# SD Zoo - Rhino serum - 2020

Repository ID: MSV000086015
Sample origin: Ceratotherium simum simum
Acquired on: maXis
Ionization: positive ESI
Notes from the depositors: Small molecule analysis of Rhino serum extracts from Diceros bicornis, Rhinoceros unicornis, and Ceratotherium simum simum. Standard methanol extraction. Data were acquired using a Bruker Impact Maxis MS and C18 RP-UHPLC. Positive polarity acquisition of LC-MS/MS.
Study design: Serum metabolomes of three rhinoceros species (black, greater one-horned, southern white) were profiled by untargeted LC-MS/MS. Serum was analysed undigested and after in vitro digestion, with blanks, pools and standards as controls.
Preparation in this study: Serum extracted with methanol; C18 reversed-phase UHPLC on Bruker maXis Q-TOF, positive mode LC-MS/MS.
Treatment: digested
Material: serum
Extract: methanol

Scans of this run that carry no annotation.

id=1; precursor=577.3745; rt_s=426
ProductMz	Abundance (%)
123.0409	3
343.2185	3
477.2510	3
575.3961	6
577.3748	100

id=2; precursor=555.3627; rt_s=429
ProductMz	Abundance (%)
133.0855	10
179.0706	4
211.1461	4
235.1308	4
237.1096	5
295.1501	4
311.1417	4
385.1818	7
454.2782	4
513.2650	8
534.3459	4
541.2579	4
552.3627	18
553.2992	5
553.3494	9
555.3617	100

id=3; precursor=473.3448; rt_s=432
ProductMz	Abundance (%)
123.0411	6
373.2216	6
473.3436	100

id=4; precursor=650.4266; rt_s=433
ProductMz	Abundance (%)
123.0425	3
123.0792	5
197.0730	3
607.3887	4
627.0606	3
650.4230	100

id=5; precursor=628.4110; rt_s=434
ProductMz	Abundance (%)
89.0579	4
123.0385	8
131.0693	4
133.0838	7
137.0531	4
159.1354	4
211.0925	5
237.1080	5
293.1673	4
385.1777	4
625.0302	7
626.7238	14
628.4086	100

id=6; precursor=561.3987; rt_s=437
ProductMz	Abundance (%)
89.0576	6
101.0587	4
109.0978	4
123.0412	6
125.0586	3
137.0923	4
305.1270	5
385.1835	6
431.1883	5
457.2026	6
513.2625	15
514.2723	7
541.2511	6
542.2538	4
559.3354	4
561.3973	100

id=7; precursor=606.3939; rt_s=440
ProductMz	Abundance (%)
223.0917	6
251.1324	6
321.2380	6
603.4246	6
606.3959	100

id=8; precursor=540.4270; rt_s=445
ProductMz	Abundance (%)
102.0890	17
123.0438	5
123.1170	18
124.1202	5
128.1072	5
133.0832	4
165.0518	5
197.0783	6
237.1062	5
279.1317	5
283.2644	40
284.2709	11
295.1528	6
340.3219	100
341.3262	28
366.3365	11
513.2605	5
537.3427	4
538.6682	7
540.4264	29

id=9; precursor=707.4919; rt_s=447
ProductMz	Abundance (%)
295.1547	2
425.2213	2
707.4938	100

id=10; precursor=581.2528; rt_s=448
ProductMz	Abundance (%)
181.0808	3
197.0774	3
340.3176	3
343.2202	3
428.2081	3
578.3078	9
578.4218	4
578.8159	5
579.3157	6
579.3829	32
581.2525	100

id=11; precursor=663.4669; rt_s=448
ProductMz	Abundance (%)
89.0568	2
133.0832	3
137.0588	1
211.0939	2
311.1504	1
343.2148	2
363.2820	1
425.2221	1
473.2251	2
603.2336	2
604.2338	2
661.4215	1
663.4668	100

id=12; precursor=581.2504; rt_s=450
ProductMz	Abundance (%)
81.0312	2
87.0435	2
133.0880	3
179.0635	2
195.1338	2
209.0786	3
237.1109	5
289.1342	2
295.1519	4
343.2219	2
391.1945	2
578.3187	2
578.4178	5
579.3642	11
581.2507	100

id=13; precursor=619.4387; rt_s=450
ProductMz	Abundance (%)
287.9527	3
289.9439	5
290.9273	4
291.9385	3
331.9533	12
351.9595	3
353.9537	5
393.9689	13
395.9659	3
413.9753	7
415.9731	10
455.9877	16
457.9816	5
475.9938	12
477.9898	25
478.9860	3
540.0065	70
541.0079	6
558.0158	22
581.2509	29
582.2589	5
619.4388	100

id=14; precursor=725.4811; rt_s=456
ProductMz	Abundance (%)
123.0424	9
295.1563	5
298.6821	5
337.1623	4
699.7754	5
722.5154	6
723.9561	4
725.4833	100

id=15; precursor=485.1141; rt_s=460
ProductMz	Abundance (%)
80.9472	11
179.0640	19
205.0797	12
207.1021	13
209.0762	18
209.1177	15
223.0938	16
237.1118	25
252.0900	15
351.1630	15
485.1123	100

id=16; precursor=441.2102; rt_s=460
ProductMz	Abundance (%)
121.0628	46
123.0418	100
137.0600	45
179.0658	52
195.0973	39
225.0788	43
251.1286	86
255.1188	38
281.1452	42
295.1524	64
311.1433	40
439.2310	69

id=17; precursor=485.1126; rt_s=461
ProductMz	Abundance (%)
97.0649	23
123.0387	52
137.0552	34
165.0461	30
173.0644	22
209.0752	24
223.0971	24
237.1078	25
295.1545	25
451.2990	22
483.2697	29
485.1136	100

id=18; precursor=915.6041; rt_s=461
ProductMz	Abundance (%)
123.0407	4
439.2136	5
913.4902	5
915.6072	100

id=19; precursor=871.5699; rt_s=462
ProductMz	Abundance (%)
871.5775	100

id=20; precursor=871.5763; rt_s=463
ProductMz	Abundance (%)
137.0551	5
181.0807	6
871.5810	100

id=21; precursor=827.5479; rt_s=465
ProductMz	Abundance (%)
197.0743	3
295.1513	3
309.1260	3
825.4661	4
825.5411	4
827.5491	100

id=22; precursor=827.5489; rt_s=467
ProductMz	Abundance (%)
826.5274	5
827.5464	100

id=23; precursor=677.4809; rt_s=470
ProductMz	Abundance (%)
123.0389	5
133.0855	5
213.1142	4
224.1369	4
323.1401	3
350.2536	3
675.4431	5
677.4822	100

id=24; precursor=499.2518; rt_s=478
ProductMz	Abundance (%)
121.0617	33
123.0408	100
137.0569	39
179.0682	35
179.1003	40
181.0838	92
195.1051	35
235.1351	39
237.1084	60
251.1232	57
255.1224	31
295.1527	78
499.2466	67

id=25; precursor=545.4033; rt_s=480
ProductMz	Abundance (%)
97.0649	3
111.1153	3
237.1138	4
251.1234	3
253.1003	4
253.1434	3
451.2318	3
545.4044	100

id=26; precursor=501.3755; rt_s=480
ProductMz	Abundance (%)
123.0415	5
123.0817	5
179.1051	4
181.0822	4
197.0756	3
209.0789	3
237.1110	6
240.1326	2
295.1500	2
418.1465	3
498.2705	2
499.2596	3
501.3768	100

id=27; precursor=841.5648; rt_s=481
ProductMz	Abundance (%)
137.0556	7
293.1386	5
519.2625	6
553.2601	5
840.0547	5
841.5604	100

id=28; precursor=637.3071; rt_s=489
ProductMz	Abundance (%)
103.0741	3
121.0625	4
123.0427	4
147.1162	9
195.0989	4
237.1100	8
239.0489	6
295.1465	4
323.1465	5
337.0263	36
338.0228	4
393.0878	40
394.0880	6
469.1160	15
525.1797	35
526.1851	12
581.2448	100
582.2493	39
583.2484	7
634.4351	4
637.3044	31

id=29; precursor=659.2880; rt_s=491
ProductMz	Abundance (%)
177.1104	4
209.0792	5
237.1133	5
269.1386	5
283.1144	3
283.1567	3
659.2855	100

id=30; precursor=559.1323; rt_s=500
ProductMz	Abundance (%)
123.0424	6
123.0797	4
179.0640	4
181.0813	5
197.0785	5
223.0923	4
225.0456	4
235.1316	3
279.1125	3
293.1367	4
301.0646	3
309.1698	4
357.0699	6
556.3585	4
557.3048	4
559.1313	100

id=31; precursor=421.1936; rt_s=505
ProductMz	Abundance (%)
80.9483	4
121.0615	3
139.1158	3
163.0724	3
209.0788	7
251.1253	3
257.1527	3
319.1628	3
365.1280	3
377.1610	3
393.1993	7
394.2086	3
421.1955	100

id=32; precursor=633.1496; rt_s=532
ProductMz	Abundance (%)
109.0980	3
137.0557	4
181.0842	10
237.1007	5
255.1292	4
295.1459	3
325.1297	3
355.0850	4
357.1491	3
631.3023	4
633.1510	100

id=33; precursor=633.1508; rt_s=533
ProductMz	Abundance (%)
123.0425	4
177.0890	4
209.0783	3
209.1202	3
235.1297	3
237.1103	4
239.1292	3
255.1210	4
269.1333	3
293.1798	3
295.1494	3
301.0594	3
323.1466	5
329.1635	5
355.0667	3
356.0680	3
357.0628	4
383.1815	3
630.4187	3
631.4255	3
631.4941	3
633.1490	100

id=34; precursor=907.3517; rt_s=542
ProductMz	Abundance (%)
193.0849	1
217.0443	1
255.1236	1
309.1278	1
311.1448	2
312.1575	1
907.3514	100

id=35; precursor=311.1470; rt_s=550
ProductMz	Abundance (%)
83.0854	44
86.0981	34
97.0637	42
100.0751	34
102.0911	52
122.1054	36
123.0419	76
123.0791	59
137.0536	40
179.0661	41
181.0817	62
193.0831	48
237.1105	100
251.1224	91
253.1109	31
253.1406	66
309.1289	46
309.1653	43
311.1437	51

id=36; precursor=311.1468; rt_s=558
ProductMz	Abundance (%)
81.0687	44
83.0856	58
88.0772	47
93.0680	73
95.0845	49
97.1023	52
121.1001	67
123.0403	86
149.1362	65
179.0660	66
181.0841	94
184.8897	33
218.8654	40
237.1119	96
251.1233	100
253.1419	45
309.1676	85

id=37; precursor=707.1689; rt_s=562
ProductMz	Abundance (%)
123.0396	6
137.0553	4
181.0827	4
184.8907	3
195.0961	4
197.0795	5
209.0774	5
224.0618	3
235.1267	3
237.1110	5
251.1223	3
295.1510	4
323.1438	4
327.1440	3
329.1602	5
361.0303	3
363.1752	3
381.1863	3
385.1828	3
705.3694	7
705.4628	5
707.1671	100

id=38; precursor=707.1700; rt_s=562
ProductMz	Abundance (%)
137.0583	4
181.0811	3
193.0831	3
197.0745	4
209.0812	2
219.0981	2
223.0973	3
225.0594	3
235.1303	2
237.1097	3
299.0624	2
300.0595	2
327.1420	2
329.1674	2
343.0231	2
356.0737	3
373.0957	2
381.1891	2
427.2335	2
705.3797	3
705.4212	3
707.1691	100

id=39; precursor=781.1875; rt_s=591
ProductMz	Abundance (%)
123.0401	6
137.0568	4
223.0647	4
235.1321	3
237.1098	9
255.1204	4
267.1170	3
285.0078	3
299.0583	3
301.0608	5
311.1469	3
323.1484	4
349.1646	3
351.1698	4
355.0700	6
356.0703	6
357.0723	3
367.1725	4
381.1866	3
437.2148	4
779.4155	4
781.1861	100

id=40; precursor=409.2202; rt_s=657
ProductMz	Abundance (%)
123.0396	33
177.0896	26
179.0685	65
179.1040	20
181.0845	22
193.0837	17
195.1015	30
209.0768	20
221.1140	16
223.0943	40
235.1306	12
237.1103	100
291.1551	18
293.1380	16
295.1491	16
335.1837	12
349.1608	31
349.1952	16
351.1759	47
407.2109	18
407.2383	18
409.2214	68

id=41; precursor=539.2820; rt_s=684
ProductMz	Abundance (%)
123.0412	12
179.0671	6
181.0843	8
193.0826	7
195.1002	13
223.0923	8
235.1319	9
237.1098	18
251.1258	6
253.1426	5
277.1401	5
281.2956	13
282.2799	100
283.2839	10
293.1317	7
295.1545	13
299.3054	11
307.1523	8
351.1793	5
537.2452	8
537.3034	6
539.2857	10

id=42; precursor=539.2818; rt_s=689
ProductMz	Abundance (%)
123.0414	39
137.0574	23
179.0667	24
181.0837	29
195.0972	15
209.0789	21
223.0944	15
235.1291	17
237.1098	46
251.1275	26
281.2944	22
282.2802	100
283.2801	16
295.1516	33
299.3049	19
309.1646	16
335.1841	16
351.1781	14
353.1938	15
537.2651	22
537.2984	19
539.2814	24

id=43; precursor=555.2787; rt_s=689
ProductMz	Abundance (%)
123.0424	100
137.0563	28
158.9647	37
179.0676	28
181.0838	47
193.0830	40
195.0995	42
197.0782	31
209.0782	38
223.0925	30
235.1297	30
237.1105	86
251.1259	38
253.1060	26
255.1208	31
267.1219	38
293.1369	27
295.1509	54
311.1448	34
351.1788	27
552.6346	31
553.2607	35

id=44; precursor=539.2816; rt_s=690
ProductMz	Abundance (%)
123.0402	34
165.0539	11
179.0684	17
179.1049	11
181.0838	40
193.0826	24
195.1010	34
209.0792	14
223.0931	14
235.1286	26
237.1115	33
251.1243	13
281.2981	17
282.2795	100
283.2806	12
293.1378	23
295.1530	28
299.3064	20
307.1549	15
351.1770	15
537.2627	31
539.2808	14

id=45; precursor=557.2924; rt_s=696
ProductMz	Abundance (%)
90.9750	30
123.0412	100
137.0562	36
163.0744	25
181.0823	79
193.0847	31
195.0995	50
197.0797	47
221.1138	25
223.0953	25
226.9532	27
237.1099	81
239.1264	29
251.1254	52
253.1053	30
267.1236	31
269.1359	26
279.1584	25
293.1341	25
295.1526	83
555.2850	37
557.2900	27

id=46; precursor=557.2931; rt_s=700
ProductMz	Abundance (%)
123.0410	80
137.0571	66
158.9649	63
179.0661	30
181.0835	69
193.0816	45
195.0971	100
197.0791	58
209.0782	43
211.0938	50
223.0933	32
235.1318	35
237.1107	81
251.1279	44
255.1196	32
293.1316	32
295.1500	65
311.1490	36
353.1907	30
555.2775	40
555.3145	32
557.2888	50
